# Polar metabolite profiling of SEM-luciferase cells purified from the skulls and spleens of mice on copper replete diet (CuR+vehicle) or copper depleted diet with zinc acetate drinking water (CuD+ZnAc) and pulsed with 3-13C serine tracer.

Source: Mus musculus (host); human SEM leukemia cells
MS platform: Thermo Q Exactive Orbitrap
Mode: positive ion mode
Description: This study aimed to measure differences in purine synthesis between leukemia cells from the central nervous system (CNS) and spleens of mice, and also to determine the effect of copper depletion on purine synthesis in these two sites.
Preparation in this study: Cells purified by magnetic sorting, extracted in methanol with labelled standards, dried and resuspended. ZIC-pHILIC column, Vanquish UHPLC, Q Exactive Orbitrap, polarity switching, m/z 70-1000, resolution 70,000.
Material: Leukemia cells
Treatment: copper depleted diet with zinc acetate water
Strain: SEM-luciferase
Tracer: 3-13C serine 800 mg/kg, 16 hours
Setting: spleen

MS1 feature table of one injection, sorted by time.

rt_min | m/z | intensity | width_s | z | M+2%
11.35 | 617.664 | 1.5e5 | 7 | - | -
11.35 | 228.971 | 1.4e5 | 13 | - | -
11.35 | 247.050 | 1.1e5 | 16 | - | -
11.35 | 198.016 | 1.1e5 | 14 | - | -
11.35 | 164.066 | 8.4e4 | 10 | - | -
11.35 | 285.196 | 7.6e4 | 26 | - | -
11.35 | 378.084 | 6.4e4 | 29 | - | -
11.37 | 363.037 | 1.1e5 | 63 | - | -
11.37 | 158.985 | 1.1e5 | 12 | - | -
11.37 | 155.081 | 7.5e4 | 19 | - | -
11.37 | 163.111 | 7.1e4 | 17 | - | -
11.37 | 230.966 | 6.4e4 | 8 | - | -
11.39 | 358.081 | 1.4e5 | 20 | - | -
11.39 | 144.101 | 8.1e4 | 31 | - | -
11.39 | 226.068 | 7.1e4 | 52 | - | -
11.41 | 175.143 | 2.1e5 | 21 | - | -
11.41 | 134.966 | 1.6e5 | 19 | - | -
11.41 | 476.277 | 7.4e4 | 14 | - | -
11.41 | 345.027 | 7.0e4 | 10 | - | -
11.41 | 796.510 | 6.3e4 | 16 | - | -
11.43 | 590.055 | 3.5e5 | 14 | - | -
11.45 | 156.948 | 8.0e4 | 13 | - | -
11.45 | 415.366 | 6.8e4 | 14 | - | -
11.47 | 706.480 | 2.1e5 | 17 | - | -
11.47 | 142.141 | 8.6e4 | 22 | - | -
11.47 | 993.885 | 7.2e4 | 6 | - | -
11.47 | 238.085 | 6.7e4 | 14 | - | -
11.49 | 706.193 | 2.9e5 | 36 | - | -
11.49 | 277.093 | 1.6e5 | 12 | - | -
11.49 | 635.107 | 1.4e5 | 8 | - | -
11.49 | 366.048 | 1.3e5 | 20 | - | -
11.49 | 165.113 | 7.9e4 | 43 | - | -
11.49 | 356.151 | 7.3e4 | 20 | - | -
11.49 | 114.110 | 7.1e4 | 34 | - | -
11.49 | 100.075 | 6.8e4 | 38 | - | -
11.49 | 312.264 | 6.0e4 | 8 | - | -
11.51 | 617.789 | 2.6e5 | 23 | - | -
11.51 | 427.062 | 2.4e5 | 16 | - | -
11.51 | 433.014 | 1.9e5 | 14 | - | -
11.51 | 705.906 | 1.8e5 | 36 | - | -
11.51 | 616.128 | 1.5e5 | 9 | - | -
11.51 | 411.091 | 9.6e4 | 15 | - | -
11.51 | 254.205 | 7.8e4 | 14 | - | -
11.51 | 240.191 | 7.7e4 | 54 | - | -
11.51 | 299.150 | 7.6e4 | 31 | - | -
11.53 | 410.051 | 4.5e5 | 21 | 1 | -
11.53 | 619.133 | 4.2e5 | 12 | 1 | -
11.53 | 322.063 | 3.7e5 | 14 | - | -
11.53 | 307.072 | 1.0e5 | 6 | - | -
11.53 | 432.255 | 9.8e4 | 90 | - | -
11.53 | 129.065 | 7.9e4 | 33 | - | -
11.53 | 619.788 | 7.8e4 | 23 | - | -
11.53 | 393.271 | 7.0e4 | 8 | - | -
11.53 | 130.086 | 6.8e4 | 24 | - | -
11.53 | 283.181 | 6.7e4 | 9 | - | -
11.55 | 618.040 | 3.9e5 | 34 | - | -
11.55 | 708.481 | 2.2e5 | 121 | - | -
11.55 | 248.070 | 1.9e5 | 13 | - | -
11.55 | 409.055 | 1.3e5 | 22 | - | -
11.55 | 705.763 | 1.2e5 | 29 | - | -
11.55 | 154.122 | 8.3e4 | 20 | - | -
11.55 | 309.215 | 7.0e4 | 36 | - | -
11.55 | 200.091 | 6.7e4 | 30 | - | -
11.55 | 120.090 | 6.1e4 | 14 | - | -
11.58 | 522.898 | 1.4e5 | 15 | - | -
11.58 | 143.081 | 1.1e5 | 57 | - | -
11.58 | 544.879 | 8.5e4 | 12 | - | -
11.58 | 347.056 | 7.0e4 | 6 | - | -
11.60 | 97.028 | 1.2e5 | 22 | - | -
11.60 | 97.027 | 1.2e5 | 16 | - | -
11.62 | 215.079 | 3.9e5 | 16 | - | -
11.62 | 263.080 | 3.0e5 | 14 | - | -
11.62 | 380.100 | 1.0e5 | 17 | - | -
11.62 | 184.107 | 1.0e5 | 81 | - | -
11.62 | 648.855 | 7.8e4 | 13 | - | -
11.62 | 523.938 | 6.3e4 | 13 | - | -
11.64 | 249.066 | 2.9e5 | 13 | - | -
11.64 | 119.085 | 1.6e5 | 38 | - | -
11.64 | 352.071 | 1.0e5 | 22 | - | -
11.64 | 128.106 | 6.9e4 | 8 | - | -
11.64 | 796.509 | 6.9e4 | 10 | - | -
11.64 | 161.164 | 6.8e4 | 26 | - | -
11.64 | 152.106 | 6.6e4 | 26 | - | -
11.66 | 528.906 | 4.4e5 | 17 | - | -
11.66 | 547.937 | 1.9e5 | 16 | - | -
11.66 | 245.071 | 1.3e5 | 13 | - | -
11.66 | 96.044 | 7.6e4 | 19 | - | -
11.66 | 296.034 | 6.2e4 | 14 | - | -
11.66 | 301.273 | 6.0e4 | 9 | - | -
11.68 | 317.036 | 4.8e5 | 28 | 1 | -
11.68 | 404.987 | 3.4e5 | 22 | - | -
11.68 | 422.013 | 3.2e5 | 22 | - | -
11.68 | 621.160 | 2.5e5 | 26 | - | -
11.68 | 503.977 | 1.7e5 | 16 | - | -
11.68 | 210.074 | 9.9e4 | 26 | - | -
11.68 | 118.090 | 9.1e4 | 5 | - | -
11.68 | 455.077 | 8.5e4 | 26 | - | -
11.68 | 178.158 | 7.0e4 | 17 | - | -
11.68 | 810.569 | 6.7e4 | 19 | - | -
11.68 | 171.076 | 6.7e4 | 47 | - | -
